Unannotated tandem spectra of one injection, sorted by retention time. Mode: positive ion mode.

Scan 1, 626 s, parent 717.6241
717.6215 <100%> / 371.3568 <92%> / 370.3538 <86%> / 372.3611 <30%> / 369.3497 <28%> / 700.5988 <4%> / 184.0743 <3%> / 245.2226 <3%> / 147.1159 <2%> / 175.1469 <2%>
657.4952 <2%> / 163.1429 <2%> / 161.1336 <2%> / 215.1769 <2%>

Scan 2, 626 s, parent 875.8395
602.5212 <100%> / 578.5210 <100%> / 576.5056 <93%> / 577.5181 <55%> / 601.5179 <49%> / 575.5026 <49%> / 552.5064 <39%> / 580.5369 <29%> / 858.7604 <26%> / 604.5356 <25%>
551.5029 <23%> / 574.4893 <21%> / 579.5347 <15%> / 603.5342 <10%> / 573.4867 <10%> / 313.2740 <9%> / 857.8470 <9%> / 840.7489 <7%> / 314.2780 <5%> / 263.2354 <4%>
339.2890 <4%> / 606.5539 <4%> / 872.9879 <3%> / 340.2937 <3%> / 261.2216 <3%> / 289.2514 <2%> / 265.2530 <2%>

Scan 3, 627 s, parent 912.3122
591.5377 <100%> / 912.3162 <91%> / 905.7560 <36%> / 608.8585 <31%> / 609.8685 <24%> / 613.5217 <21%> / 895.7568 <20%> / 894.8481 <15%> / 610.8679 <11%> / 599.4971 <10%>
627.5254 <10%> / 607.8442 <10%> / 287.2389 <9%> / 625.5337 <9%> / 565.5146 <7%> / 877.7380 <7%> / 611.8849 <7%> / 614.6052 <7%> / 625.5088 <7%> / 894.8751 <6%>
612.8985 <5%> / 264.2664 <5%> / 589.5281 <5%> / 639.5244 <5%> / 632.6286 <5%> / 612.8773 <5%> / 339.2964 <5%> / 603.5370 <5%>

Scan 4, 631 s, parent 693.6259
371.3570 <100%> / 370.3535 <92%> / 693.6234 <62%> / 372.3604 <46%> / 369.3500 <28%> / 162.1350 <3%> / 161.1310 <3%> / 147.1171 <2%> / 258.2270 <2%> / 244.2143 <2%>
148.1199 <2%> / 676.5914 <2%>

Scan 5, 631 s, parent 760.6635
184.0730 <100%> / 760.6627 <72%> / 88.0765 <20%> / 88.1139 <9%> / 185.0744 <6%> / 758.1580 <4%>

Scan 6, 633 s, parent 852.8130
579.5244 <100%> / 578.5203 <79%> / 552.5056 <58%> / 553.5084 <57%> / 551.4996 <28%> / 577.5195 <24%> / 550.4882 <9%> / 581.5374 <6%> / 607.5589 <6%> / 580.5364 <5%>
549.4860 <4%> / 606.5578 <3%> / 523.4664 <3%>

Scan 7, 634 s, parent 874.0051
600.5032 <100%> / 576.5018 <77%> / 856.7413 <70%> / 575.5013 <64%> / 856.8408 <60%> / 574.4896 <49%> / 599.4998 <32%> / 574.5911 <32%> / 576.6068 <28%> / 577.5176 <27%>
573.4947 <27%> / 603.5355 <25%> / 602.5159 <25%> / 838.7292 <17%> / 578.5348 <17%> / 616.6274 <15%> / 579.5162 <14%> / 856.8007 <13%> / 601.5105 <12%> / 856.7816 <11%>
265.2719 <10%> / 601.5346 <9%> / 552.5226 <8%> / 552.5023 <8%> / 591.5475 <8%> / 341.3020 <7%> / 266.2772 <7%> / 856.8779 <7%>

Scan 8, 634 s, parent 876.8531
577.5154 <100%> / 603.5310 <88%> / 575.5002 <50%> / 579.5302 <47%> / 859.7729 <12%> / 605.5442 <12%> / 265.2531 <5%> / 873.9955 <4%> / 313.2742 <3%> / 263.2377 <3%>
339.2897 <3%> / 239.2376 <2%>

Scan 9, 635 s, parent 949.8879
949.8805 <100%> / 644.9399 <23%> / 645.9447 <21%> / 613.8903 <12%> / 612.8868 <10%> / 88.1134 <7%> / 102.1294 <3%> / 646.9558 <3%> / 932.7823 <3%> / 643.9398 <2%>
89.1168 <2%> / 576.4990 <2%> / 651.5405 <1%> / 88.0771 <1%> / 946.8661 <1%> / 581.4325 <1%> / 881.7640 <1%> / 578.5161 <1%> / 614.9030 <1%> / 648.4567 <1%>
628.5108 <1%> / 603.5319 <1%> / 116.1434 <1%> / 90.1202 <1%>

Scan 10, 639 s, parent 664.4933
369.3508 <100%> / 629.5448 <10%> / 647.4305 <7%> / 664.4971 <5%> / 607.4031 <4%> / 243.2080 <4%> / 608.3912 <3%> / 629.5164 <3%> / 577.4207 <3%> / 273.2523 <3%>
495.2640 <3%> / 496.2691 <3%> / 259.2495 <3%> / 367.3466 <2%> / 203.1803 <2%>

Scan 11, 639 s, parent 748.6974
748.6950 <100%> / 100.1135 <40%> / 83.0875 <2%> / 319.1941 <1%> / 370.3546 <1%> / 369.3484 <1%> / 320.1974 <1%>

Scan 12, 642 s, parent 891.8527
592.5369 <100%> / 604.5368 <60%> / 591.5339 <52%> / 618.5533 <36%> / 590.5208 <34%> / 603.5338 <29%> / 578.5211 <29%> / 594.5518 <26%> / 589.5162 <18%> / 617.5483 <16%>
577.5178 <16%> / 593.5484 <15%> / 606.5522 <13%> / 874.7919 <6%> / 605.5490 <6%> / 576.5054 <5%> / 575.5020 <3%> / 888.9659 <2%>

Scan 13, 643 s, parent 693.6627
370.3557 <100%> / 369.3519 <71%> / 161.1324 <3%> / 147.1167 <3%>

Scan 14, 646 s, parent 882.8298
882.8260 <100%> / 608.5606 <13%> / 580.5266 <12%> / 581.5371 <11%> / 609.5670 <11%> / 582.5406 <9%> / 579.5273 <9%> / 607.5574 <8%> / 583.5467 <5%> / 552.5037 <3%>
553.5060 <3%> / 578.5217 <3%> / 605.5459 <3%> / 577.5148 <3%> / 606.5525 <2%> / 600.5023 <1%> / 878.8231 <1%> / 551.5121 <1%> / 240.2406 <1%>

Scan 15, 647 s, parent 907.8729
606.5468 <100%> / 607.5553 <92%> / 608.5594 <91%> / 605.5403 <83%> / 604.5361 <40%> / 578.5207 <25%> / 634.5807 <22%> / 609.5717 <14%> / 633.5769 <13%> / 577.5165 <12%>
610.5724 <11%> / 603.5322 <9%> / 890.8135 <9%> / 579.5237 <3%> / 632.5650 <3%> / 580.5310 <2%> / 904.9341 <2%>

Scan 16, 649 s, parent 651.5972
651.6036 <100%> / 369.3510 <24%> / 363.3266 <16%> / 375.3199 <3%> / 443.3922 <3%> / 349.3098 <3%> / 81.0728 <2%> / 219.2153 <2%> / 371.3654 <2%> / 203.1755 <2%>
179.1753 <2%> / 231.2123 <2%> / 95.0853 <2%> / 243.2187 <2%> / 273.2623 <2%> / 471.4192 <2%> / 283.2615 <2%> / 389.3413 <1%> / 259.2439 <1%> / 191.1747 <1%>
287.2680 <1%> / 123.1193 <1%> / 263.2355 <1%> / 525.4586 <1%> / 69.0693 <1%> / 165.1609 <1%> / 355.3235 <1%> / 83.0847 <1%>

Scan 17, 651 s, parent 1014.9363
1014.9348 <100%> / 871.7735 <8%> / 100.1122 <7%> / 102.1292 <5%> / 579.5498 <3%> / 997.8839 <3%> / 954.7863 <3%> / 937.6616 <2%> / 997.8393 <1%> / 872.7978 <1%>
88.1168 <1%> / 102.0959 <1%> / 101.1166 <1%>

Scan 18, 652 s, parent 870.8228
870.8246 <100%> / 582.5424 <28%> / 581.5405 <21%> / 583.5463 <18%> / 580.5369 <8%> / 579.5352 <2%> / 783.5699 <1%> / 573.4868 <1%> / 575.5059 <1%> / 597.4782 <1%>
853.7251 <1%>

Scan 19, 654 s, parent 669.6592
370.3554 <100%> / 369.3515 <71%> / 161.1324 <3%> / 147.1168 <3%> / 243.2112 <2%>

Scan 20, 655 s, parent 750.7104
750.7103 <100%> / 100.1129 <54%> / 88.1142 <14%> / 370.3509 <8%> / 369.3489 <7%> / 382.2337 <3%> / 83.0874 <2%> / 381.2408 <2%> / 321.2164 <2%> / 321.2019 <2%>
55.0567 <1%>

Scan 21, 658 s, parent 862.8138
862.8116 <100%> / 589.5506 <71%> / 565.5542 <49%> / 563.5377 <40%> / 845.7919 <12%> / 575.5027 <11%> / 591.5687 <9%> / 577.5173 <8%> / 561.5238 <8%> / 603.5331 <6%>
617.5817 <3%>

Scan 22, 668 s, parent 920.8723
920.8604 <100%> / 619.5643 <11%> / 647.5956 <11%> / 649.6027 <10%> / 621.5799 <6%> / 607.5627 <5%> / 663.6244 <2%> / 551.5053 <2%> / 579.5322 <2%> / 577.5212 <2%>
549.4833 <2%> / 591.5265 <2%> / 675.6243 <2%> / 661.6250 <2%> / 369.3550 <1%> / 605.5468 <1%> / 623.5770 <1%> / 535.4725 <1%> / 521.4554 <1%> / 563.4986 <1%>
635.5851 <1%> / 835.6805 <1%> / 601.5222 <1%> / 677.6502 <1%>

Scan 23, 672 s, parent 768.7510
768.7550 <100%> / 751.7281 <85%> / 447.4931 <29%> / 184.0732 <7%> / 627.5374 <6%> / 475.5263 <4%> / 303.2325 <3%> / 322.2770 <2%> / 464.5164 <2%> / 125.1327 <2%>
111.1176 <2%>

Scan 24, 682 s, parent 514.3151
514.3148 <100%> / 100.1129 <12%> / 415.2124 <12%> / 119.0868 <5%> / 135.0795 <3%> / 88.1134 <2%> / 83.0872 <2%> / 413.2703 <1%> / 409.9657 <1%> / 454.0214 <1%>
116.1448 <1%> / 247.1261 <1%>

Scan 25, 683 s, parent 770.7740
770.7711 <100%> / 753.7452 <76%> / 475.5228 <17%> / 447.4927 <8%> / 473.5088 <5%> / 492.5457 <3%> / 305.2511 <2%> / 277.2169 <2%> / 641.6208 <2%> / 111.1178 <2%>
184.0718 <2%> / 125.1337 <2%> / 471.4948 <2%> / 97.1018 <2%>

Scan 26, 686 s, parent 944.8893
944.8821 <100%> / 645.6158 <37%> / 647.6309 <36%> / 671.6315 <28%> / 927.8718 <12%> / 601.5175 <5%> / 673.6484 <5%> / 575.5018 <4%> / 369.3515 <2%> / 643.6002 <1%>
603.5353 <1%> / 699.6642 <1%> / 577.5160 <1%>

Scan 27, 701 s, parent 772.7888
772.7881 <100%> / 755.7623 <79%> / 475.5226 <36%> / 492.5508 <6%> / 279.2308 <4%> / 571.6190 <3%> / 298.2742 <3%> / 643.6376 <3%> / 184.0738 <3%> / 97.1026 <2%>
111.1176 <2%> / 517.4973 <2%> / 545.5269 <2%> / 125.1318 <2%>

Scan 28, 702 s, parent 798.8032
798.8041 <100%> / 781.7774 <79%> / 475.5229 <17%> / 503.5558 <5%> / 501.5385 <4%> / 305.2472 <4%> / 492.5482 <3%> / 611.6498 <2%> / 391.2849 <2%> / 333.2803 <2%>
324.2883 <2%>

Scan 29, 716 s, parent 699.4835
699.4907 <100%> / 601.5169 <27%> / 579.5348 <19%> / 253.2558 <1%> / 120.9661 <1%> / 429.2446 <1%>

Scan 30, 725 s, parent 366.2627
279.0940 <100%> / 88.1134 <57%> / 366.2591 <23%> / 201.0469 <10%> / 223.1071 <5%> / 331.2490 <4%> / 282.1808 <3%> / 181.0613 <3%> / 324.1962 <3%>

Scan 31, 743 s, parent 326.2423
326.2434 <100%> / 88.1134 <92%> / 309.2254 <24%> / 239.1439 <12%> / 265.9907 <8%> / 265.9568 <8%> / 309.1721 <5%> / 284.1649 <5%> / 88.0758 <4%> / 89.1164 <4%>
181.0144 <4%> / 127.0898 <4%> / 267.1346 <4%> / 225.1202 <4%> / 100.1141 <4%> / 266.1537 <3%> / 197.1350 <3%> / 223.9736 <3%> / 102.1277 <3%> / 183.1006 <2%>
107.9676 <2%> / 59.0536 <2%> / 291.1990 <2%> / 165.0035 <2%> / 224.1118 <2%> / 266.1819 <2%> / 309.1510 <2%> / 183.0806 <2%>

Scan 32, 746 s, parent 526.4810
526.4835 <100%> / 509.4040 <74%> / 100.1133 <44%> / 439.2550 <16%> / 88.1134 <15%> / 327.2013 <14%> / 341.1737 <8%> / 341.1906 <8%> / 466.1570 <7%> / 439.2308 <5%>
133.0855 <5%> / 89.0599 <3%> / 102.1258 <2%> / 406.2453 <2%>

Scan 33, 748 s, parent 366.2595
279.0931 <100%> / 88.1132 <57%> / 366.2589 <21%> / 201.0470 <9%> / 223.1078 <5%> / 324.1986 <4%> / 282.1823 <3%> / 331.2501 <3%>

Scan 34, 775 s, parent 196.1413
154.9767 <100%> / 113.9509 <100%> / 196.1437 <64%> / 154.0966 <26%> / 112.0510 <21%> / 69.9628 <14%> / 71.9423 <9%> / 137.1065 <4%> / 179.0985 <4%> / 54.9404 <4%>
154.0604 <3%> / 137.0730 <3%> / 179.0847 <3%> / 131.9635 <2%> / 178.1292 <2%>

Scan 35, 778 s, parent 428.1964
88.1136 <100%> / 102.1287 <99%> / 428.1985 <98%> / 100.1134 <69%> / 367.9526 <21%> / 238.9686 <9%> / 356.8753 <8%> / 338.8576 <8%> / 263.9782 <8%> / 345.9884 <7%>
323.9524 <7%> / 307.9493 <7%> / 116.1418 <7%> / 128.9490 <4%> / 367.9886 <4%> / 74.0980 <4%> / 88.0767 <4%> / 327.0832 <4%> / 271.1503 <3%> / 83.0875 <3%>
356.8540 <3%> / 319.1957 <3%> / 60.0827 <2%>

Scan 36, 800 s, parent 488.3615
488.3542 <100%> / 471.3292 <40%> / 359.2105 <13%> / 74.0987 <6%> / 88.1134 <5%> / 133.0851 <4%> / 429.2375 <3%> / 405.2132 <3%> / 277.2173 <3%> / 89.0617 <3%>
471.2753 <3%> / 100.1135 <2%> / 233.1901 <2%> / 102.1304 <2%> / 429.2173 <2%> / 177.1086 <2%> / 209.1151 <2%> / 121.0637 <1%> / 165.0909 <1%> / 471.2912 <1%>

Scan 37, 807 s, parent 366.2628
279.0930 <100%> / 88.1133 <54%> / 366.2600 <19%> / 201.0454 <9%> / 223.1071 <5%> / 331.2511 <4%> / 282.1804 <3%> / 324.1908 <2%> / 181.0612 <2%>

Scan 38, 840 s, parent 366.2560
279.0933 <100%> / 88.1134 <53%> / 366.2611 <19%> / 201.0453 <9%> / 223.1064 <6%> / 324.1936 <3%> / 282.1804 <3%> / 331.2512 <2%> / 265.1327 <2%>

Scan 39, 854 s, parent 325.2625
88.1133 <100%> / 325.2589 <68%> / 264.9910 <22%> / 238.1551 <21%> / 223.1066 <18%> / 242.1855 <13%> / 283.1720 <11%> / 84.0822 <9%> / 127.0871 <8%> / 139.0139 <6%>
222.9786 <6%> / 208.1676 <5%> / 224.1071 <5%> / 182.0866 <5%> / 265.1265 <5%> / 242.1433 <4%> / 308.1573 <4%> / 196.1444 <4%> / 239.1336 <3%> / 182.0593 <3%>
181.0632 <3%> / 181.0998 <3%> / 256.9637 <3%> / 59.0677 <3%> / 267.1523 <3%> / 88.0736 <2%> / 224.1757 <2%> / 266.1674 <2%>

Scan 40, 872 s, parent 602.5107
602.5136 <100%> / 88.1137 <34%> / 88.0776 <9%> / 525.2188 <4%> / 537.2520 <3%> / 482.2155 <2%> / 212.1259 <2%> / 542.2235 <2%> / 100.1133 <2%> / 515.3364 <1%>
567.4720 <1%> / 507.1423 <1%> / 459.3383 <1%>

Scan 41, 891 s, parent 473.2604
473.2644 <100%> / 413.2669 <37%> / 59.0639 <13%> / 378.9221 <8%> / 412.9821 <4%> / 412.9477 <4%> / 390.2240 <2%> / 368.9698 <2%> / 128.9528 <1%> / 368.9236 <1%>
88.1115 <1%> / 105.0267 <1%>

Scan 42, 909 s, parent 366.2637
279.0935 <100%> / 88.1134 <52%> / 366.2604 <18%> / 201.0465 <10%> / 223.1072 <4%> / 282.1801 <3%> / 324.1948 <2%> / 331.2460 <2%> / 181.0610 <2%>

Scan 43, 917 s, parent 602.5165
88.1135 <100%> / 88.0771 <27%> / 525.2184 <9%> / 537.2578 <5%> / 420.8206 <2%>

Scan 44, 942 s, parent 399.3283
399.3235 <100%> / 338.9674 <46%> / 381.3162 <17%> / 256.9639 <17%> / 88.1135 <11%> / 299.1613 <9%> / 199.0725 <6%> / 312.1935 <5%> / 173.0957 <5%> / 102.1291 <3%>
100.1127 <2%> / 157.1004 <2%> / 312.2315 <2%> / 227.1395 <2%> / 269.1912 <1%> / 382.3629 <1%> / 59.0632 <1%> / 234.9253 <1%> / 101.0979 <1%> / 180.9761 <1%>
255.1900 <1%> / 382.2636 <1%> / 339.1578 <1%> / 211.1075 <1%> / 211.1438 <1%> / 298.2234 <1%> / 234.9061 <1%> / 294.9414 <1%>

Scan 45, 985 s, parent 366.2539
279.0934 <100%> / 88.1133 <54%> / 201.0473 <11%> / 223.1083 <5%> / 324.1936 <3%> / 282.1785 <3%> / 331.2507 <3%>

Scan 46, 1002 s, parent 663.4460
663.4517 <100%> / 607.3890 <25%> / 495.2671 <25%> / 551.3285 <22%> / 576.4173 <7%> / 439.2033 <6%> / 562.4018 <4%> / 603.2474 <3%> / 383.1402 <2%> / 619.4428 <2%>
102.1292 <2%> / 319.1622 <1%> / 88.1129 <1%> / 585.2365 <1%> / 327.0782 <1%>

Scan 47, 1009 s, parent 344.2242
327.0775 <100%> / 327.0084 <33%> / 98.9848 <16%> / 174.9917 <14%> / 250.9994 <13%> / 344.2279 <10%> / 327.2026 <9%> / 215.0257 <6%> / 251.0464 <4%> / 152.0611 <4%>
88.1137 <3%> / 153.0699 <3%> / 233.0357 <2%>

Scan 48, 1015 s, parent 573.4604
573.4641 <100%> / 59.0628 <19%> / 513.1859 <2%> / 453.1798 <2%> / 513.2159 <1%> / 455.2132 <1%> / 538.3316 <1%>

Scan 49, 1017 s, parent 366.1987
279.0938 <100%> / 88.1133 <49%> / 366.1999 <36%> / 201.0450 <12%> / 223.1069 <6%> / 331.2528 <2%> / 263.0161 <2%> / 324.1952 <2%>

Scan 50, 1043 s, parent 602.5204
88.1131 <100%> / 88.0771 <21%> / 542.2542 <4%> / 537.2572 <3%> / 525.2084 <3%> / 100.1107 <2%>

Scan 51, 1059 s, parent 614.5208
614.5136 <100%> / 100.1131 <20%> / 579.3745 <9%> / 281.0153 <7%> / 563.3413 <7%> / 579.5351 <2%> / 597.3827 <2%> / 549.3250 <2%> / 295.0316 <2%> / 597.4717 <2%>
266.9998 <1%> / 83.0870 <1%> / 252.9833 <1%> / 521.2641 <1%> / 309.0520 <1%> / 309.0840 <1%> / 597.4495 <1%> / 551.3023 <1%> / 55.0551 <1%>

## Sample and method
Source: Homo sapiens
Study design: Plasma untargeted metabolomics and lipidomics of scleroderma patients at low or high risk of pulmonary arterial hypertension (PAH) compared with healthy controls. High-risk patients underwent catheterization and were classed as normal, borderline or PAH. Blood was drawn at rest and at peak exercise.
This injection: clinical group: scleroderma, low risk of PAH; treatment: rest; method: reversed-phase LC-MS, positive mode, QTOF; material: plasma
Study: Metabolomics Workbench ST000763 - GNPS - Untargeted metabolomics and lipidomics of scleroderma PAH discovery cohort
